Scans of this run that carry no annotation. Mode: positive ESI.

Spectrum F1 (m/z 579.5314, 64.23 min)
mass = 123.1002 137.1268 139.1095 151.1161 165.1677 221.2216 239.2214 249.2423 267.2231 560.5969 561.6080 562.5824
I = 19 19 5 10 11 11 100 16 75 16 36 17

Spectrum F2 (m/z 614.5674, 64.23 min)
mass = 95.0851 204.1008 264.2667 296.3292 297.3332 339.3805 352.3909 353.3989 370.3656 371.3696 384.3806 385.3854 392.3881 398.3991 399.4014 412.4132 413.4162 426.4299 427.4320 441.4463 469.4804 497.4996 502.3518 507.5628 525.5339 539.5550 551.5930 558.4136
I = 5 8 22 11 14 5 4 8 11 22 7 18 10 8 18 4 13 6 19 8 6 6 7 5 5 9 100 31

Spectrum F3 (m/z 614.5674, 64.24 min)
mass = 313.2416 341.3234 371.4275 385.4089 427.5128 550.6848 551.6353 558.4896 579.5530 595.6302 596.7256 597.5715
I = 43 42 5 5 5 4 100 23 86 11 22 31

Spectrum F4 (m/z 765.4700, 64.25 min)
mass = 282.1868 283.1311 284.0992 285.1311 294.2820 322.0428 323.0125 323.9363 390.4457 391.3947 407.3797 408.4384 409.4190 435.2290 507.0657 508.1978 509.2321 510.3176 580.6035 619.6207 667.5004 709.0270 709.6346 730.6467 746.4818 747.5908 748.3994
I = 10 14 8 8 5 19 12 19 19 30 100 55 79 4 15 13 8 5 16 4 7 4 22 6 8 33 64

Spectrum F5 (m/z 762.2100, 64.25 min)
mass = 147.0650 149.0442 151.0409 184.0726 185.0761 221.0834 222.0840 223.0797 225.0422 281.0500 282.0504 283.0474 284.0474 299.0606 300.0604 301.0580 341.0161 342.0164 343.0141 344.0146 345.0127 356.0693 357.0663 358.0670 361.0249 417.0336 418.0327 419.0306
I = 17 37 14 100 9 24 12 16 14 31 23 43 10 19 15 26 15 16 32 12 9 10 21 9 20 24 14 15

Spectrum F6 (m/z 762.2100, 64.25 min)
mass = 184.0788 281.0681 282.0858 283.0565 284.0320 285.0213 298.9847 300.0096 301.0063 343.0389 355.0771 356.0872 357.1049 359.0957 417.0727 429.0932 430.1126 431.1080 432.1014 433.0937 503.1571 504.1575 505.1441 506.1548 507.1072 620.6939 621.7063 745.0782
I = 23 60 46 86 27 19 11 9 16 16 8 8 19 8 8 13 18 56 26 33 11 25 91 66 100 29 8 15

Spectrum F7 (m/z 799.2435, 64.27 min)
mass = 184.0738 185.1007 615.7217 616.8411 657.6851 658.8018 710.8842 711.7603 738.6611 739.6835 740.7803 741.8438 742.9103 743.8210 755.5908 763.2196 763.9376 780.7929 781.7946
I = 59 8 17 8 71 55 6 6 11 100 31 8 4 5 6 5 5 32 67

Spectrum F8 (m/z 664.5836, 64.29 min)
mass = 272.2121 289.2606 290.2562 341.3219 342.2995 363.2477 364.2923 552.3833 553.4013 607.8395 608.5497 609.4034 630.5831 647.7240 648.6006
I = 4 13 12 79 72 6 6 4 7 6 10 62 37 27 100

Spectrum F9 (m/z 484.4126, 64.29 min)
mass = 232.1688 465.5226 484.4126
I = 14 1 100

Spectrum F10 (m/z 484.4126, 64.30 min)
mass = 232.1844 233.1842 465.4934 466.4758 467.5087
I = 100 20 17 19 13

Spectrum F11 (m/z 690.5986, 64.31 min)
mass = 315.2454 341.2812 389.3073 655.6023 672.9822 673.6293
I = 4 18 14 19 24 100

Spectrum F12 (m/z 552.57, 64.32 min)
mass = 534.6219 535.6153
I = 100 42

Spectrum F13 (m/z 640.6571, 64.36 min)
mass = 284.2939 296.3300 299.3170 328.3196 352.3925 355.3793 366.4066 380.4235 412.4135 426.4292 436.4861 440.4443 450.5013 454.4590 464.5183 468.4759 482.4911 496.5071 510.5224 524.5380 538.5530 552.5693 566.5855 580.6008 594.6166 606.6526 622.6477 640.6575
I = 5 18 7 3 27 5 6 5 47 14 14 6 5 4 4 13 41 14 9 7 7 7 10 15 22 7 28 100

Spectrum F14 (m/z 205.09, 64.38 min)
mass = 99.8515 109.0996 121.1006 135.0805 149.1311 177.0915 205.0873
I = 44 53 67 63 85 57 100

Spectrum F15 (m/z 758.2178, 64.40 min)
mass = 147.0650 149.0442 167.0544 207.0318 221.0835 225.0420 239.0939 266.9980 281.0500 285.0087 299.0605 326.9645 341.0162 344.9751 355.0687 359.0271 400.9841 415.0352 429.0863 475.0014
I = 20 60 6 9 47 26 14 6 100 11 65 12 70 13 44 46 6 57 16 8

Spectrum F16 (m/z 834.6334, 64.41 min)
mass = 91.0536 93.0692 95.0849 105.0693 107.0850 109.1006 117.0693 119.0850 121.1005 129.0542 131.0851 133.1007 135.1165 145.1006 147.1164 157.1005 171.1162 175.1474 184.0726 185.1318 203.1787 269.2254 361.2722 376.3924 387.2879 389.3039 394.4028 474.3689
I = 15 11 13 13 10 6 7 20 11 13 10 14 5 5 9 7 7 4 16 4 22 9 100 34 16 4 4 51

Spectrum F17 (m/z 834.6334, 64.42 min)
mass = 361.2714 448.3213 474.3602 816.6375
I = 13 7 100 14

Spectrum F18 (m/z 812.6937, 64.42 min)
mass = 95.0847 184.0726 207.9973 264.2675 419.3515 420.3534 421.3568 605.5485
I = 5 100 16 9 5 11 8 4

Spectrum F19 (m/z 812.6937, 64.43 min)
mass = 184.0343 392.2685 393.2982 394.2849 420.3845 421.4070 474.3651 475.3989 476.4348 511.3751 607.5977 627.5423 632.6554 650.6184 671.6923 756.5690 777.7402 794.6823
I = 9 9 13 5 6 5 6 6 5 14 5 17 19 7 53 4 7 100

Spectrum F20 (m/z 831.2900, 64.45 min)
mass = 184.0330 185.0382 186.0691 646.7114 689.8184 690.6724 771.0701 771.8329 772.7809 773.8549 787.5665 788.5638 794.8651 812.8578 813.9351 814.7592
I = 100 32 12 22 14 63 6 14 5 5 20 12 5 18 22 4

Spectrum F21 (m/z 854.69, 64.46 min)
mass = 184.0621 185.0475 713.6166 836.8697
I = 100 6 17 6

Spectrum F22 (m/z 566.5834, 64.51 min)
mass = 267.2787 300.3340 548.6216 549.5406
I = 100 21 24 16

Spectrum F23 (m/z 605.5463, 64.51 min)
mass = 93.0694 95.0849 97.1006 99.0798 107.0851 109.1007 111.1164 121.1007 123.1164 125.1320 135.1164 137.1321 139.1113 149.1320 153.1270 163.1475 165.1633 177.1632 179.1790 191.1790 239.2367 247.2414 249.2564 264.2675 265.2519 267.2673 293.2827 605.5520
I = 3 33 20 1 4 29 13 12 16 4 14 8 2 9 1 4 4 2 1 2 1 7 1 1 15 8 2 100

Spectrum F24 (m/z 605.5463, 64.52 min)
mass = 135.0789 137.1424 149.1126 151.1506 163.1466 165.1216 247.2290 249.1935 264.3203 265.2484 267.2970 275.2877 293.2337 321.2862 341.3306 349.3908 531.4872 545.5591 546.6143 547.5489 549.5350 561.4259 569.6946 586.6314 587.6098 588.5602
I = 8 9 8 10 5 6 23 7 9 96 31 5 14 28 33 6 18 8 8 7 9 8 17 25 100 8

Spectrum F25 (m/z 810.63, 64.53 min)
mass = 294.3270 390.3525 392.2914 419.3701 420.3617 446.3246 472.3930 474.3559 498.3649 669.6429 792.6953
I = 4 4 100 45 4 4 11 24 12 40 24

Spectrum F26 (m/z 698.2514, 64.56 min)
mass = 147.0651 149.0442 150.0431 167.0550 207.0316 208.0315 221.0835 222.0841 225.0421 226.0425 239.0939 240.0951 281.0499 282.0502 295.1017 296.1024 299.0605 300.0608 355.0694 356.0688 369.1203 370.1210
I = 17 49 8 6 23 9 100 39 58 20 28 13 38 22 28 20 24 15 5 7 10 11

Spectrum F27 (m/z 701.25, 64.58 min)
mass = 147.0650 149.0442 150.0430 151.0409 207.0315 208.0315 209.0280 221.0835 222.0842 223.0801 224.0813 225.0422 226.0423 227.0386 239.0942 240.0947 241.0908 281.0501 282.0506 283.0473 284.0476 295.1018 296.1024 297.0991 299.0607 300.0613 301.0581 309.2775
I = 22 61 15 16 28 13 13 100 59 46 14 65 35 29 23 16 15 31 26 26 13 19 18 18 20 17 18 13

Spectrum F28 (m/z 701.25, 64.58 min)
mass = 207.0788 208.0503 209.0026 221.0861 222.0738 223.0897 224.0818 281.1624 295.1111 296.1232 297.0907 298.0768 309.3668 369.1137 370.1496 371.1216 372.1170 444.2359 445.2071 446.1895 520.1729 643.7243 683.0053 684.1143
I = 7 4 4 33 27 23 8 4 25 36 29 12 7 22 32 40 26 6 9 10 7 4 17 100

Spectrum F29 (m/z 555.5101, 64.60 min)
mass = 173.0955 201.1268 219.1374 555.5111
I = 28 100 7 88

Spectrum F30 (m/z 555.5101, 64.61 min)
mass = 145.1306 173.1267 201.1239 202.0734 219.1670 243.1879 499.4478 536.9180 537.5974 538.5659
I = 7 29 100 6 8 9 5 5 9 10

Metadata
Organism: Homo sapiens
Mass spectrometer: LTQ Orbitrap Velos
Method: lipidomics, positive mode, HSS T3 column, LTQ Orbitrap Velos
Material: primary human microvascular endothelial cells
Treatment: mock infection
Time: 48 h
Extract: MPLEx chloroform phase (lipids)
Project: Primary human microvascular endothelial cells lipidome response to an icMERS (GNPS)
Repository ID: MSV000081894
